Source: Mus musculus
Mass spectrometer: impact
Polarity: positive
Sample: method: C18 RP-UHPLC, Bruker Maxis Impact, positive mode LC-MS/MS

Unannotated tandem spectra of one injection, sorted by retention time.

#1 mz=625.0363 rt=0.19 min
MZ,INTENSITY %
331.9539,1
393.9708,2
413.9762,1
415.9737,2
455.9879,2
475.9937,2
477.9887,4
540.0065,11
541.0084,1
558.0174,4
622.0290,100
623.0316,17

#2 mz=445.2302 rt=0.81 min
MZ,INTENSITY %
70.0665,11
86.0960,12
116.0687,2
120.0819,2
129.0652,3
129.1023,2
130.0527,2
133.0587,5
140.0762,2
157.1355,2
167.0831,5
181.0583,2
183.1112,6
184.1066,3
185.0917,10
186.0936,2
187.0724,2
187.1107,2
195.0774,2
198.1303,2
199.1071,6
201.1232,9
203.1036,8
212.1012,3
213.0836,5
215.1372,5
217.0872,4
217.1179,100
218.1224,9
219.1284,3
229.1167,5
244.0919,5
245.0810,2
255.0950,4
314.1350,4
332.1454,7

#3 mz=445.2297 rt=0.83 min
MZ,INTENSITY %
70.0660,10
84.0456,2
86.0968,8
115.0879,2
130.0518,3
133.0616,3
140.0734,2
143.0797,2
166.0980,2
167.0827,6
171.1115,2
183.1131,4
184.1095,2
185.0919,9
187.1079,9
189.0868,2
197.1324,3
199.1067,4
201.1246,12
203.1028,16
204.1016,3
209.0917,2
213.0842,3
214.0983,4
215.1392,5
216.0947,2
217.1178,100
218.1212,10
229.1185,3
232.1119,3
244.0923,3
245.0769,2
255.1014,3
297.1039,2
314.1348,7
332.1454,5

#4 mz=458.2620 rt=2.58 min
MZ,INTENSITY %
70.0669,9
72.0799,3
84.0459,2
86.0969,17
102.0544,3
143.0446,2
152.0734,2
157.0967,2
167.0876,3
169.1345,6
170.1214,2
173.1297,2
181.0969,6
182.0974,2
183.1517,2
184.0701,3
185.0520,2
187.1086,14
197.1309,3
199.1085,2
201.1236,4
202.0792,6
209.0903,4
213.0468,4
215.1385,100
216.1415,10
217.1425,2
229.1535,7
230.0764,8
242.1475,2
243.1358,6

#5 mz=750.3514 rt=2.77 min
MZ,INTENSITY %
175.0715,11
189.0878,13
199.0723,16
215.1393,9
217.0812,34
226.0793,10
231.1710,9
243.1326,14
244.0915,31
259.0926,30
262.1012,11
286.1039,10
310.1022,7
328.1150,21
345.1435,8
346.1243,45
355.1232,17
360.2138,7
363.1512,12
373.1357,34
391.1460,38
392.1502,8
433.1610,15
459.2093,18
484.1674,16
492.1965,14
502.1781,34
503.1779,11
520.1879,100
521.1912,25
605.2791,15
615.2626,18
633.2726,51
634.2811,15
732.3471,7
750.3513,27

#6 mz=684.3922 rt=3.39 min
MZ,INTENSITY %
86.0973,12
120.0809,39
161.0746,23
183.1482,37
189.0692,37
211.1451,48
212.1487,10
215.1373,15
217.0816,29
229.1545,11
233.1646,61
235.0922,25
244.0893,9
247.1083,9
261.0902,14
261.1586,35
264.1353,11
302.1501,10
318.1090,17
318.1807,100
319.1840,27
324.2276,12
339.2026,26
343.1617,17
344.1573,14
361.1733,20
366.1331,10
373.2248,16
405.1457,11
421.2266,13
449.2194,11
452.2838,13
454.2249,16
571.3100,32
572.3135,12
684.3909,72

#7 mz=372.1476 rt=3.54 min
MZ,INTENSITY %
86.0970,15
110.0698,3
112.0399,3
120.0814,8
123.0784,7
126.0219,6
130.0666,4
151.0751,100
152.0783,12
169.1354,3
173.1286,3
203.1081,4
229.1200,5
235.0880,2
245.0688,2
247.1345,3

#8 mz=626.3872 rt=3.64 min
MZ,INTENSITY %
86.0959,3
120.0798,2
136.0744,3
155.0815,3
212.1027,15
227.1755,2
229.1199,1
229.1517,2
286.1411,2
297.1920,16
298.1937,3
325.1874,20
326.1886,5
331.9552,1
341.2234,2
410.2782,8
411.2805,1
413.9798,2
438.2713,13
439.2726,2
456.9844,1
475.9940,2
476.9942,2
477.9892,1
478.9889,3
523.3607,2
540.0048,3
541.0089,9
542.0107,2
551.3599,4
552.3563,2
559.0206,4
622.0273,4
623.0297,100
624.0334,25
626.3868,10

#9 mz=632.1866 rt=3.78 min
MZ,INTENSITY %
110.0719,1
120.0798,2
136.0769,2
159.0934,3
167.0884,1
171.1102,1
173.1259,1
185.0919,1
187.1064,1
197.1274,1
201.1220,2
229.1203,2
235.1211,1
243.1318,1
316.1868,2
463.2611,1
516.2079,2
520.2319,2
534.1346,1
534.2209,100
535.2235,35
536.2198,10
537.2192,3
552.2304,12
553.2338,4
554.2211,1

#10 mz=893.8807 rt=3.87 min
MZ,INTENSITY %
126.0216,3
208.0649,1
227.1441,2
319.2399,3
337.2516,15
338.2543,3
352.1560,1
420.2220,1
462.2675,100
463.2711,29
464.2678,9
465.2672,2
480.2781,38
481.2804,12
482.2809,3
498.2889,26
499.2926,8
500.2900,2
516.2997,3
517.2990,2

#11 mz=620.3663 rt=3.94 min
MZ,INTENSITY %
148.0037,2
269.9338,2
287.9475,3
289.9437,5
290.9274,3
291.9396,3
292.9212,2
309.9510,2
329.9590,2
331.9520,9
333.9501,3
349.9647,3
351.9605,7
352.9456,2
353.9536,4
373.9639,4
391.9728,2
393.9695,18
395.9677,4
411.9823,3
413.9769,12
415.9725,13
455.9876,17
457.9826,6
475.9933,20
477.9894,37
478.9866,3
484.2502,2
494.0068,2
496.0007,2
520.2725,2
540.0060,100
541.0078,10
558.0159,35
559.0200,4
602.0237,3

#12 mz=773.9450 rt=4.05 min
MZ,INTENSITY %
120.0821,2
125.0984,2
126.0212,36
127.0218,3
128.0175,3
148.0061,2
159.1172,6
161.1336,6
199.1485,4
208.0658,6
215.1373,2
229.1565,3
233.1662,2
300.1271,3
314.1406,3
316.1572,2
319.2429,4
337.2522,28
338.2576,8
355.2650,20
356.2619,2
373.2763,4
456.6896,2
462.2658,59
463.2714,14
464.2662,6
465.2617,2
480.2772,100
481.2807,30
482.2784,11
483.2744,3
498.2889,12
499.2968,5
513.2343,3
513.7371,2
517.2180,2
